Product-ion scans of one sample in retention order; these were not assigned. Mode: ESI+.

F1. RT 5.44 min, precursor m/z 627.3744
125.094=2659 189.111=1666 199.170=1587 227.129=8232 415.231=3809
421.256=1945 437.273=1707 438.224=1587 439.271=4365 591.358=2520
609.354=4067 624.037=6113 624.347=10000 625.352=6411

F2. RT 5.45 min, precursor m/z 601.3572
125.094=3035 134.103=1592 171.099=4924 187.134=1816 189.112=1716
215.125=1965 227.126=10000 397.221=6963 413.254=8833 414.262=1915
415.234=5225 583.347=6196 598.354=2189 599.354=5151

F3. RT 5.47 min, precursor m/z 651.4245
143.106=777 197.070=789 335.217=704 338.195=692 338.249=922
463.285=874 491.307=1736 643.375=753 646.362=813 648.362=837
648.411=1589 649.354=1783 649.424=3447 651.423=10000

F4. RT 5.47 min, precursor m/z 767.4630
125.095=531 143.085=531 199.133=587 207.107=512 227.125=773
495.260=522 577.339=745 579.352=717 758.773=549 763.444=1173
764.420=1304 765.438=3167 765.928=615 767.457=10000

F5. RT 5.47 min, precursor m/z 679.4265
133.095=1611 177.114=2084 184.072=3528 245.139=2000 321.243=1722
439.272=1555 663.405=1862 675.885=2250 676.409=3279 676.454=1694
676.491=1945 676.876=1833 677.406=7666 679.421=10000

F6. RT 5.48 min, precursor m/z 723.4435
155.107=1707 161.096=1587 167.109=1737 169.116=1647 171.101=1497
227.130=2786 321.244=1616 399.227=1647 415.228=2395 719.420=2366
720.367=2576 720.412=3442 721.416=7305 723.451=10000

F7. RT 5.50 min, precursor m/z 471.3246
135.079=679 157.092=663 205.120=631 227.131=728 231.140=679
263.120=728 277.207=599 283.281=583 325.211=566 453.340=566
460.249=615 469.250=922 469.317=2588 471.329=10000

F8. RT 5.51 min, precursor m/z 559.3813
125.095=305 135.079=216 189.113=219 217.151=244 227.132=295
245.144=234 319.222=385 377.232=223 521.351=359 523.365=338
539.365=216 539.393=230 557.365=1322 559.381=10000

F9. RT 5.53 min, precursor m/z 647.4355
133.084=600 141.091=442 177.123=466 259.167=853 325.232=513
415.226=435 471.343=458 609.392=435 627.414=498 630.929=435
644.403=1864 645.406=3176 645.870=592 647.431=10000

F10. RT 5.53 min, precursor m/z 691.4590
89.054=849 133.086=1439 133.099=1144 183.176=959 326.276=1088
375.203=812 401.240=812 504.308=1125 589.347=793 688.381=1199
688.419=1790 689.385=4316 689.415=3745 691.466=10000

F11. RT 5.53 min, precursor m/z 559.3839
135.116=851 171.078=832 209.159=813 227.142=1039 245.132=1191
291.199=832 325.244=1002 347.189=1021 381.215=1058 420.247=1210
542.310=1229 556.355=2306 557.341=3989 559.381=10000

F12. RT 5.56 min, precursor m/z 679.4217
89.058=651 125.097=497 133.113=344 184.074=424 437.190=724
469.242=454 491.319=1006 492.311=338 645.389=393 676.366=473
676.411=1086 677.379=1498 677.865=454 679.419=10000

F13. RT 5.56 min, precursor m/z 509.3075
127.107=952 172.151=765 185.132=914 247.170=877 267.158=1493
291.192=765 457.372=1455 475.378=1455 493.313=1100 493.400=895
506.278=784 507.293=1829 507.334=1082 509.309=10000

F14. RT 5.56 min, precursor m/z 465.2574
107.078=1497 117.088=1083 199.127=1592 249.109=1370 300.162=1179
323.267=1179 357.212=1115 385.180=1179 385.293=10000 386.293=3630
409.349=1306 447.346=1115 463.274=4109 463.311=1975

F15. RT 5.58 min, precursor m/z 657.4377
177.092=2703 209.156=2313 227.130=4331 469.329=3193 626.337=3647
637.357=4202 637.408=2639 638.361=2183 641.351=2605 654.383=4365
654.842=2117 654.897=3030 655.397=7915 657.438=10000

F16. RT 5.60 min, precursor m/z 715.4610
227.127=5761 245.136=4201 293.206=4242 369.227=7965 370.231=3322
387.237=8602 541.339=6684 555.363=3360 579.364=3201 598.364=3159
679.446=4041 712.411=10000 712.900=5041 713.420=9322

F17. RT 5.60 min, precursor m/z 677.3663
89.053=1821 119.083=2578 171.103=1993 179.090=1890 184.076=3333
323.257=1959 363.206=1890 492.317=1890 673.914=3025 674.375=2200
674.425=3574 674.871=2200 675.396=6426 677.369=10000

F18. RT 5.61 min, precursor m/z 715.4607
125.094=2893 189.117=2800 193.121=4614 227.128=3416 369.226=4985
387.233=3477 443.211=3262 541.336=8062 597.358=2983 679.445=5264
697.454=3447 712.433=7354 712.912=4277 713.420=10000

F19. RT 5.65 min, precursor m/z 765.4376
177.116=571 225.117=415 227.128=476 227.198=458 249.033=441
307.267=727 337.237=415 351.227=424 577.330=1177 762.420=718
762.474=917 762.939=502 763.443=2847 765.440=10000

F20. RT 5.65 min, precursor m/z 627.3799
125.057=1877 133.080=3140 171.095=2216 307.252=1785 307.269=2062
437.259=2708 623.856=1938 624.036=10000 624.382=3047 625.050=3691
625.307=2339 625.379=4124 625.860=3477 627.386=8921

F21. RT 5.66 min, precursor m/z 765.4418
199.132=655 215.140=572 227.133=561 337.236=561 351.213=1278
437.203=593 447.269=561 489.802=520 577.331=1268 761.428=779
762.441=790 762.934=613 763.447=1757 765.439=10000

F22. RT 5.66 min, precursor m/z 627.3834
133.087=1093 133.101=1031 175.067=1031 177.113=1134 189.122=1732
307.264=1237 439.234=1464 623.858=1320 624.035=8184 624.379=3279
624.876=1196 625.324=2391 625.366=5669 627.380=10000

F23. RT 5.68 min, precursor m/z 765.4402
89.058=643 171.100=792 173.132=837 215.141=927 308.264=762
321.233=942 394.255=658 577.339=1256 761.456=1554 762.421=1331
762.479=1450 763.444=3572 763.513=1196 765.445=10000

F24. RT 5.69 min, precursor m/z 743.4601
171.100=2905 227.127=10000 293.211=3479 397.219=3948 399.235=3999
415.233=7393 437.256=3582 455.267=2852 537.340=2869 569.331=2766
707.434=3999 740.429=4434 741.415=3530 741.438=3462

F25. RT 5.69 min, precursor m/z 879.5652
177.105=612 215.127=985 263.227=626 303.181=559 307.220=533
561.333=626 875.528=1132 875.615=652 876.515=865 876.587=626
877.483=1185 877.558=1665 877.920=586 879.565=10000

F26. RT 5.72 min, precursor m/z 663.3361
87.040=898 107.084=491 133.085=546 308.260=500 483.310=731
543.398=815 544.392=500 659.440=722 660.411=963 660.495=620
660.880=518 661.393=1130 661.437=1111 663.336=10000

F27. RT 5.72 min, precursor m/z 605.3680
89.057=815 133.086=1315 146.091=922 151.041=755 307.264=2705
308.264=1118 585.373=1481 602.365=1813 602.855=2356 603.013=876
603.312=1450 603.365=3762 603.861=1027 605.372=10000

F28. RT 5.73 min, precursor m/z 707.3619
151.072=543 177.108=720 184.072=1169 215.129=786 227.126=646
259.205=861 277.214=636 587.407=823 606.437=674 627.465=608
704.444=1543 705.424=1956 705.479=1320 707.362=10000

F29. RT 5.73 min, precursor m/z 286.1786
145.107=3463 149.056=4102 150.130=7562 152.067=3078 153.068=7562
153.098=2947 156.077=3717 161.063=3845 239.076=3205 239.202=3717
240.175=10000 253.126=3590 255.127=3717 284.247=3332

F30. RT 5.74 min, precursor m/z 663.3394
89.057=1316 184.071=820 483.314=939 543.388=917 544.390=917
583.447=820 659.429=745 660.377=2039 660.440=1176 661.320=1445
661.359=1489 661.391=2308 661.449=1014 663.340=10000
